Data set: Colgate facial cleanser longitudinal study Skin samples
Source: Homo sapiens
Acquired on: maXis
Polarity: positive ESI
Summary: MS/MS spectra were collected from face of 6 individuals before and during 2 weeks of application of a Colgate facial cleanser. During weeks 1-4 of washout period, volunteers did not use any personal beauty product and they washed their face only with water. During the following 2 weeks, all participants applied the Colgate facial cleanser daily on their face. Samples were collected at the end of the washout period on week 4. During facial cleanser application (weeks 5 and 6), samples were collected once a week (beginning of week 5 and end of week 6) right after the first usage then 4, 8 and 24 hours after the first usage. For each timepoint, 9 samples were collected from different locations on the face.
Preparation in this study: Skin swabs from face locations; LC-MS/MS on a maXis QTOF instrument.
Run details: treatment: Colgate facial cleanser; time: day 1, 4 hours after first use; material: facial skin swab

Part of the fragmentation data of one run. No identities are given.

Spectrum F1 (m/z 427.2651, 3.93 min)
93.039  1504
123.044  1504
125.098  1631
132.099  1949
139.114  1377
157.103  1610
166.125  1377
167.049  1398
167.106  3855
175.111  1483
179.115  1822
181.123  1271
185.114  1526
213.114  1334
221.054  1271
224.137  1271
228.138  1631
231.061  1483
231.171  1356
237.144  1440
247.167  2119
267.152  2203
271.152  1780
308.182  1334
315.210  1504
317.177  1271
332.148  1334
333.199  1780
341.129  1483
349.205  1293
367.215  1440
409.260  1759
416.097  1567
425.217  1694
425.256  3728
427.266  9999

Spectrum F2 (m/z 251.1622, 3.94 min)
95.048  743
99.039  1064
107.079  709
123.071  629
139.113  721
142.081  858
151.118  515
161.131  377
169.077  618
187.145  549
191.134  549
192.148  732
214.129  492
233.113  618
251.161  9999

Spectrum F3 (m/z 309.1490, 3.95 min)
91.055  3106
93.069  3728
105.067  3784
110.108  4012
115.035  2712
139.039  3445
147.118  2825
151.075  3334
153.154  4406
157.061  3673
159.087  3051
163.078  6948
169.062  3559
175.075  4462
177.095  3615
181.119  3503
183.103  3334
191.114  2881
193.060  5368
193.117  3334
211.075  3615
217.143  3842
224.137  4067
233.194  3276
239.063  3051
253.084  4067
263.187  2825
266.105  4631
269.146  2937
277.126  5651
291.155  2825
291.204  3389
292.170  3503
293.175  4406
293.215  9999
307.198  3106

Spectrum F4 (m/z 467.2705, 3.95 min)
89.055  652
97.063  420
97.099  471
133.082  420
134.087  579
135.079  1042
139.049  680
143.101  507
148.077  420
159.122  478
171.106  543
175.033  442
177.087  818
177.118  1209
191.107  536
192.114  500
193.127  485
195.100  406
211.089  485
223.096  435
249.114  529
251.123  1346
265.137  623
273.079  442
275.162  1100
291.112  420
306.137  608
308.118  811
309.140  637
349.160  1057
402.315  420
447.236  398
450.276  492
453.211  507
465.247  4807
467.273  9999

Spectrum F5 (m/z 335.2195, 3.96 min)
125.092  2891
128.119  2409
141.088  4216
153.092  3734
156.072  3013
165.070  2953
167.072  2170
167.131  4278
170.096  2530
175.953  2530
176.069  2409
177.081  2953
187.133  3073
189.088  3857
189.128  2953
195.109  3495
195.140  5423
199.142  2953
206.122  3073
207.138  3254
208.101  3013
211.075  4459
213.124  3073
221.128  2831
223.096  2530
231.115  2048
239.071  3676
243.104  3915
263.133  3915
289.146  3132
315.189  6084
316.129  2349
317.161  2048
318.241  2772
333.173  9999
333.267  3915

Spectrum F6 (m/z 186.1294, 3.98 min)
84.089  3640
93.068  2600
97.063  3239
127.094  480
128.078  1720
137.092  1760
145.103  2159
163.115  9999
167.103  720
181.124  5478
183.126  2639
186.130  8759

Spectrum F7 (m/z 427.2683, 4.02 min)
109.066  1202
110.072  1423
119.087  1323
122.062  1142
131.083  1302
137.095  1082
139.111  1283
145.096  1102
156.076  1182
161.062  1343
175.132  1002
184.075  1904
187.111  1243
189.091  1402
196.073  1042
199.097  1583
211.131  1362
225.107  1162
227.162  1162
243.160  1603
245.134  1543
251.162  1102
253.139  1082
259.138  1022
267.202  1283
271.139  1564
325.210  1042
336.145  1362
377.260  1302
393.281  1462
409.255  2705
411.248  1964
413.113  1343
417.145  1323
425.241  2224
427.267  9999

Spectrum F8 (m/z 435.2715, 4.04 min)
97.065  443
102.067  478
121.038  316
127.073  458
132.102  468
163.079  370
163.110  271
165.085  271
175.093  266
177.090  591
177.132  310
188.121  286
189.126  286
207.139  281
208.143  365
209.079  340
245.146  370
249.142  389
250.116  296
251.123  527
283.158  306
295.180  434
297.109  449
307.216  276
322.922  414
335.185  443
342.139  286
371.147  532
393.234  276
397.228  330
401.228  438
417.236  429
418.263  438
433.214  616
433.255  1819
435.272  9999

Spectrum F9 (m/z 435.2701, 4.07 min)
87.092  249
95.051  339
99.043  384
109.041  384
133.100  326
151.107  326
161.095  421
168.109  439
199.125  421
201.139  461
203.143  362
207.098  258
222.891  281
226.090  244
227.126  308
235.112  384
245.142  502
263.172  380
275.154  276
278.088  253
313.095  362
321.202  267
335.180  394
359.188  303
361.152  294
387.236  276
399.227  290
400.188  249
401.225  1489
408.122  290
416.298  303
417.254  710
419.278  276
433.213  1113
433.252  1366
435.270  9999

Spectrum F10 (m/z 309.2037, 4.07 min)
85.065  2585
124.082  1861
125.058  1759
125.094  2759
138.088  3000
153.067  1103
153.092  3862
163.120  2585
167.106  1345
173.124  2103
175.112  1276
179.109  3413
193.120  1689
205.125  4826
208.146  3034
209.144  1793
210.152  1586
212.111  1172
213.164  1827
215.180  2517
223.129  1379
224.132  1793
229.022  1345
231.177  1345
239.176  3484
249.089  1689
252.162  1793
263.169  1276
273.192  2069
291.201  6103
293.209  5654
305.050  1310
307.132  3379
307.177  1999
307.207  1138
309.200  9999

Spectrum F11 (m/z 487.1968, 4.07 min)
162.074  2459
166.157  1412
170.114  1344
173.072  1321
173.132  1640
175.115  1435
178.063  1230
179.144  1207
181.052  2027
185.093  1276
185.131  1822
191.058  1185
199.090  1709
209.120  1230
219.106  2323
226.171  2573
227.057  1185
237.149  1594
241.103  1276
245.137  2278
271.079  1412
288.185  1185
307.151  1457
315.180  1526
325.145  9999
328.128  1344
334.205  1526
335.199  1594
353.212  1526
391.171  1276
398.178  1504
441.212  1822
449.283  1504
484.262  1344
485.232  6537
485.312  1617

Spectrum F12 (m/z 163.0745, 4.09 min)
105.032  3413
131.049  793
163.073  9999

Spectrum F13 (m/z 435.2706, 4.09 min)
159.081  244
163.112  244
167.073  253
173.126  278
177.111  282
191.070  295
209.078  308
213.113  451
217.087  249
219.102  527
245.130  405
251.123  426
255.072  249
255.168  291
257.149  274
260.164  278
261.149  295
279.124  266
303.160  266
317.168  274
318.164  270
319.147  637
322.688  261
335.172  244
336.183  303
349.214  282
351.227  253
352.227  274
365.234  249
375.211  295
399.236  257
417.275  329
419.273  485
420.283  346
433.256  1488
435.270  9999

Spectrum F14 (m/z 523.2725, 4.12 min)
99.040  1423
157.081  1153
161.091  1307
163.078  1885
172.120  1173
177.055  1711
177.087  1634
179.097  1211
192.082  1269
203.181  1153
204.111  1192
227.136  2981
231.134  1153
239.124  1230
251.060  1153
251.132  1115
261.109  8442
262.113  3134
265.055  1384
269.207  1192
271.053  1500
283.155  2269
283.264  1230
285.150  9999
286.149  1961
287.146  1307
315.150  1289
385.153  1384
403.129  1135
426.236  1443
465.255  2558
487.179  1500
487.242  1135
520.308  3230
521.271  3537
521.344  3039

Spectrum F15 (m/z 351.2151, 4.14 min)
89.057  816
111.078  831
129.060  1039
135.080  682
135.116  757
149.095  1039
150.054  534
161.098  905
176.069  1632
178.130  905
183.093  846
190.096  712
194.055  712
223.129  712
231.179  698
233.108  816
235.176  1009
243.005  831
259.173  2566
259.212  1023
265.172  1127
287.193  757
289.180  549
291.154  623
291.182  771
307.275  786
309.104  771
315.193  1468
331.182  757
333.199  1261
334.216  1187
335.176  801
335.226  1157
340.245  549
349.199  9999
351.211  6572

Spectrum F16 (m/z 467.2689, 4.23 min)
95.047  2340
95.082  1170
99.044  2358
111.041  1396
139.050  981
155.107  1265
165.048  1113
165.093  1622
167.065  1056
173.130  1170
183.095  1604
188.129  1660
194.128  1094
225.087  1302
239.063  1019
243.173  1584
253.048  1094
253.174  1207
267.112  1113
289.214  1019
293.129  1019
299.141  1000
319.158  1321
399.200  1019
405.217  1510
429.297  1717
431.253  1736
435.272  1377
447.234  1566
448.255  1207
449.266  2661
450.290  1321
465.214  2189
465.243  4904
465.280  3264
467.269  9999

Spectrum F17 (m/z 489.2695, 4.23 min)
95.083  7303
109.064  7127
141.087  5304
143.104  5824
158.077  6433
159.041  5736
163.109  6171
175.105  5389
177.061  5304
179.038  6956
189.121  5824
207.065  6347
209.125  5910
213.081  5651
227.128  7388
232.149  6171
240.128  8606
245.138  9999
257.206  5389
263.170  5736
265.107  7650
294.206  6001
301.157  9561
303.078  6780
330.200  5736
341.147  6433
373.195  5910
391.211  5824
411.230  6780
412.225  6865
427.122  5477
453.247  5563
455.284  8435
456.274  8691
469.244  8691
470.261  7127

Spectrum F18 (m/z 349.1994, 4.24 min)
96.085  3155
102.089  4225
105.068  2916
123.113  3868
132.098  4582
134.103  2976
139.074  3630
151.068  3868
155.101  6012
161.096  3215
165.090  9999
167.066  2798
180.097  2855
181.081  2619
181.120  3511
186.114  2855
190.142  3511
203.103  3929
214.150  3333
219.131  2976
233.118  3808
233.197  3572
245.165  5535
249.146  3808
259.094  4286
267.130  2559
277.211  4464
293.214  8214
294.211  7797
297.189  2976
303.121  4225
305.197  6012
331.221  4343
333.171  4165
333.210  3034
347.192  5178

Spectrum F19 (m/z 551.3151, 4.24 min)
131.068  1032
135.077  1094
137.063  1340
161.102  1263
165.062  1032
166.938  1110
167.066  1433
177.051  1233
177.113  3327
181.079  1048
184.071  2466
209.159  1125
227.122  1510
229.145  1078
232.100  1233
239.135  1110
242.089  1479
247.137  1078
277.140  1186
309.091  1110
309.169  1833
317.140  1094
333.136  1772
369.194  1155
377.199  2234
393.224  2126
409.234  1248
415.142  1110
433.249  1094
515.282  1294
534.267  1048
548.298  1417
548.370  1387
549.294  4992
549.366  2311
551.321  9999

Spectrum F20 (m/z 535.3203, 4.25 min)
95.049  656
98.103  589
122.106  538
123.079  530
149.099  1127
179.063  555
191.104  715
197.120  555
207.174  698
215.123  580
235.093  614
249.132  774
255.106  563
263.066  555
275.189  538
299.123  673
313.179  681
321.202  597
334.207  824
335.184  597
376.221  555
419.236  572
423.255  656
431.276  563
433.248  732
443.259  706
475.260  1254
490.251  555
501.320  597
517.286  807
519.266  614
520.321  757
532.291  782
533.260  1295
533.309  3869
535.320  9999

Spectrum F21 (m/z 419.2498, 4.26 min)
91.049  2464
119.085  3861
121.105  2511
153.091  3674
167.066  2558
169.086  2790
178.056  3442
179.066  2511
181.049  5767
182.052  3071
189.120  2929
191.073  3767
196.063  2605
203.139  2929
205.087  3209
211.135  3022
215.125  3209
227.032  2884
238.110  2511
246.182  3535
267.155  2464
273.176  2605
283.127  2697
302.187  2790
306.085  2511
319.157  2464
325.103  2977
335.220  4000
343.125  2511
346.241  2651
364.139  2605
398.313  2605
401.187  3487
401.264  3161
417.166  3303
417.256  9999

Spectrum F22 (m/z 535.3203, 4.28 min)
121.091  666
146.118  743
165.094  721
177.050  655
178.077  688
181.050  1202
193.089  677
209.152  732
227.159  710
235.096  820
245.149  853
247.163  699
249.143  896
259.128  765
275.101  787
283.102  1005
283.204  644
293.142  940
301.184  743
307.145  831
307.192  918
309.165  831
335.184  2087
401.234  1093
403.201  776
406.240  798
419.237  1869
420.240  1082
475.263  787
476.133  721
486.279  743
499.285  721
517.256  666
517.317  1071
533.307  5976
535.319  9999

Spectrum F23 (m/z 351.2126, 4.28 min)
99.078  709
109.095  1078
121.100  709
137.094  886
139.117  857
141.091  1108
146.097  1108
152.108  975
162.092  709
167.103  517
184.074  798
187.120  738
196.121  975
209.115  945
212.134  709
221.117  931
227.162  915
233.196  901
237.108  635
239.098  1137
245.149  1034
247.095  738
249.137  709
258.163  502
258.190  635
290.222  532
327.155  487
333.208  989
333.236  502
334.165  694
335.235  753
349.161  679
349.194  1891
351.211  9999

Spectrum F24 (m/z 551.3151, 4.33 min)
104.070  888
137.060  1848
161.125  1080
163.111  888
165.096  816
173.150  900
179.069  972
184.067  1236
188.100  852
189.102  756
191.069  924
206.052  852
225.166  816
237.152  996
249.072  828
265.136  1008
287.166  1080
307.147  1033
308.150  768
315.176  756
335.181  2534
337.104  2522
338.192  792
357.230  828
361.203  924
373.182  888
379.105  948
379.213  804
393.225  1597
477.286  840
493.265  804
514.283  756
548.314  1321
549.301  4082
549.379  2461
551.319  9999

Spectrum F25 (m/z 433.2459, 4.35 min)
83.056  1717
97.100  1145
100.084  1470
139.077  1565
149.095  1488
167.068  1336
188.129  1641
189.116  2099
210.084  1297
215.184  1546
222.113  1107
226.152  1260
227.125  4446
228.129  1507
230.155  2023
237.136  1107
245.136  6564
261.161  1374
267.154  1317
271.155  1756
273.109  1240
275.126  1507
281.106  1145
287.164  1164
293.207  1279
294.217  1240
297.186  1069
313.180  1107
317.165  1775
324.173  1145
397.219  2691
415.231  9999
416.248  1164
417.268  3034
431.197  1260
431.236  3034

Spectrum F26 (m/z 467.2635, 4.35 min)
97.066  1277
99.039  1204
99.078  1368
112.090  1167
118.089  1186
121.037  2116
137.057  1022
139.056  1167
143.100  1003
147.078  1588
156.140  1533
175.143  1405
176.103  1058
176.151  1040
177.091  1022
179.079  1167
191.180  985
199.088  1405
209.083  1460
210.188  1332
229.149  949
246.200  1368
249.108  1241
251.127  3466
263.159  967
283.102  1058
287.150  1332
291.157  949
293.209  1058
365.226  949
431.236  1040
447.252  1916
448.311  967
449.258  1095
465.261  9999
467.270  9652

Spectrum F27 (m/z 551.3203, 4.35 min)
87.042  978
99.042  1079
133.089  1525
173.088  1079
185.071  1079
185.127  964
191.110  1885
192.076  1338
200.129  1050
207.141  1094
227.176  1496
249.086  906
259.168  2071
265.097  950
268.135  1036
277.148  892
277.184  1452
282.089  1194
309.142  1280
323.011  1280
335.201  1280
340.049  935
349.224  906
351.218  1122
358.139  935
383.170  906
402.250  892
419.233  1094
433.252  978
491.298  1022
535.323  1166
548.292  1813
549.252  921
549.302  6747
549.358  1280
551.323  9999

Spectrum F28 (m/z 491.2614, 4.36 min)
137.061  1283
144.106  1460
167.106  1239
171.118  2875
184.925  1349
185.116  1283
189.109  1371
192.075  1747
205.122  1393
208.101  1592
209.120  1393
210.111  1260
227.135  1901
244.179  1571
245.135  2521
275.186  1482
281.148  1283
290.142  1614
293.172  2168
294.147  1813
301.145  1327
301.171  2168
309.169  2500
335.187  3472
350.185  1592
380.218  1770
399.248  1637
409.191  1526
431.246  1371
435.320  1349
459.170  2035
473.220  1858
473.344  1415
489.237  3363
489.279  2830
491.257  9999

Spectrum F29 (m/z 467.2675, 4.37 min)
99.040  867
107.085  1127
111.082  1069
121.039  1575
140.122  1011
143.084  983
145.097  1069
165.129  881
179.102  853
184.082  1300
189.108  1185
192.137  1084
203.144  925
211.101  939
215.095  954
223.101  1185
227.061  1156
229.133  1228
233.157  1431
235.132  1532
236.138  911
237.073  867
255.143  925
265.152  968
266.158  911
267.118  824
285.192  1055
335.192  881
369.183  1272
395.203  1171
414.279  881
433.248  968
448.255  1199
451.224  911
465.255  5649
467.274  9999

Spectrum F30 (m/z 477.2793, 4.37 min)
125.098  1357
133.090  990
137.059  905
141.096  863
151.111  976
161.095  891
169.071  976
169.104  1033
185.134  919
190.162  1188
191.064  834
194.125  1344
209.077  834
211.135  1994
247.136  778
263.163  905
275.165  1004
279.171  933
283.094  1061
285.133  1033
293.162  1103
303.157  976
305.191  1033
313.176  848
318.183  1640
371.231  905
379.213  834
380.219  1061
402.191  891
429.214  863
430.343  792
431.246  834
459.262  1216
475.178  1387
475.266  7114
477.280  9999

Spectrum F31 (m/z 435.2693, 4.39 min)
97.101  956
109.060  661
118.052  709
123.042  909
124.049  791
162.069  838
163.076  815
163.109  1299
167.109  1382
169.123  1322
171.103  685
181.085  1311
201.161  803
205.091  649
209.077  685
213.071  649
225.150  897
237.150  756
250.141  661
257.086  826
274.172  767
293.130  673
311.187  673
352.225  685
359.249  709
397.238  720
400.263  909
401.234  803
415.238  1263
417.270  968
418.264  1122
419.221  779
419.280  732
433.217  3247
433.255  5288
435.265  9999

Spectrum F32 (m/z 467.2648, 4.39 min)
89.059  1166
93.068  1500
95.087  3125
97.062  1125
99.041  4084
107.084  1125
121.033  1479
161.137  1438
171.081  1312
171.118  1146
172.118  1208
175.073  1312
175.137  1291
189.126  1208
199.091  1521
201.124  1999
225.113  2834
225.158  1104
241.146  1188
251.132  1999
259.135  1730
293.137  1958
315.196  1333
333.188  1562
343.205  1125
361.197  1291
367.241  1374
385.215  1166
392.189  1438
393.175  1146
427.191  1208
449.278  2146
452.314  1395
465.244  5580
465.278  4040
467.265  9999

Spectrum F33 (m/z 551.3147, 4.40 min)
93.065  1317
111.080  2184
125.049  1372
125.094  1263
127.078  1498
133.088  2364
138.055  1317
183.103  1426
184.073  3935
187.082  1173
233.110  1173
235.128  1227
237.148  1822
239.126  1282
247.135  1407
250.117  1137
254.157  1173
259.136  1317
266.084  1119
267.154  1335
284.105  1227
307.116  1173
335.182  2383
338.095  2003
341.206  1282
359.131  1173
359.193  1191
367.149  1209
433.216  1335
451.271  1263
454.325  1317
493.274  1750
533.339  1263
549.297  9062
549.369  3249
551.320  9999

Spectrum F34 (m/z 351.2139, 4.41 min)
101.056  766
125.098  530
129.069  678
163.071  589
164.116  471
175.120  579
177.088  491
177.117  530
183.094  422
185.081  864
189.125  403
196.070  442
196.143  658
209.103  668
209.148  393
211.143  746
215.054  579
221.074  393
221.105  648
225.146  344
230.022  491
231.194  344
233.130  373
233.154  501
247.167  530
258.176  1031
301.191  393
305.236  501
311.105  521
315.156  422
334.172  491
335.227  540
342.181  393
349.155  471
349.194  3122
351.213  9999

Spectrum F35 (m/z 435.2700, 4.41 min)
95.088  918
96.086  872
109.029  593
109.066  663
109.099  756
111.044  593
129.053  779
153.050  604
175.070  663
177.100  767
181.050  628
195.091  756
195.136  616
196.112  721
197.095  698
228.134  640
232.101  1058
237.222  604
243.138  779
247.129  663
261.138  756
277.105  663
277.151  744
294.167  721
294.213  756
295.194  1465
309.069  767
335.175  895
343.220  674
355.251  628
371.258  907
417.264  651
419.234  604
431.270  988
433.256  3640
435.268  9999

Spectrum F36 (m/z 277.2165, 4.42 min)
93.068  3232
108.087  4140
112.116  757
121.100  1817
123.121  2929
125.083  2676
135.109  1161
147.115  2627
169.094  3586
175.147  3029
180.075  3686
191.077  2474
191.107  2273
207.137  2121
209.158  4292
218.107  1566
221.159  1919
236.068  1363
241.193  2878
243.199  3332
249.186  2121
259.173  9999
259.203  3889
260.171  1717
260.206  2171
267.126  1970
277.213  9037

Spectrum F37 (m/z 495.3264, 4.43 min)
97.099  1894
107.083  2798
137.128  1661
147.120  2186
151.111  2186
153.091  1953
162.095  1894
169.129  1924
177.130  1778
195.139  1866
205.092  2595
205.156  1691
211.076  1720
211.098  1661
211.128  2070
218.053  2390
223.170  1691
247.133  2157
254.132  1691
273.118  1691
285.116  2041
290.174  2448
291.128  2448
305.148  1982
308.198  2070
309.211  2070
314.178  1808
339.244  3440
399.171  1778
421.219  2157
454.258  1924
457.257  1720
457.287  1661
459.293  1749
477.330  1894
493.273  9999

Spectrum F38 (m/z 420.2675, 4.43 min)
112.035  6223
117.067  5101
139.103  6021
149.134  6426
151.108  6325
153.067  5610
161.134  7039
183.099  6730
187.075  5205
187.113  5712
190.053  5813
191.072  7653
192.083  6021
203.103  5205
205.079  4896
219.173  6730
225.106  6837
232.140  7242
233.108  5407
233.137  5813
234.124  6527
247.093  5306
261.106  4896
263.089  9487
264.085  7141
265.105  5205
268.082  5610
277.142  6426
281.162  6122
284.077  5610
341.207  6021
369.211  6021
383.266  5000
387.235  7039
403.251  9999
418.264  7855

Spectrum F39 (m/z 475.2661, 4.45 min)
99.044  1295
133.099  1133
143.106  2632
161.091  1478
180.137  992
183.096  1255
194.164  1335
195.134  2287
197.019  1012
207.103  1174
218.131  1335
223.166  1053
227.130  1053
230.155  1113
245.116  1377
246.158  972
254.097  972
257.159  1417
265.145  1903
309.169  1153
323.177  1377
331.195  1356
335.178  1133
353.229  1316
367.159  1113
371.155  1053
417.225  1235
429.172  1295
429.230  1194
439.242  1335
456.249  1721
457.300  1153
465.217  1073
473.247  2024
473.280  1983
475.270  9999

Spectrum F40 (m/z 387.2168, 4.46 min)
95.081  772
97.103  1245
98.108  1009
116.107  809
120.084  909
141.089  897
149.054  846
151.109  710
163.071  660
169.118  809
171.112  846
175.111  984
181.048  846
182.094  797
201.058  1046
210.218  1058
215.138  871
231.181  784
243.215  822
248.201  772
261.229  1556
265.195  648
279.190  735
285.131  1021
303.201  735
316.246  760
323.219  673
324.274  722
325.133  784
335.218  710
359.148  947
369.135  660
369.242  685
376.216  698
385.212  784
387.219  9999
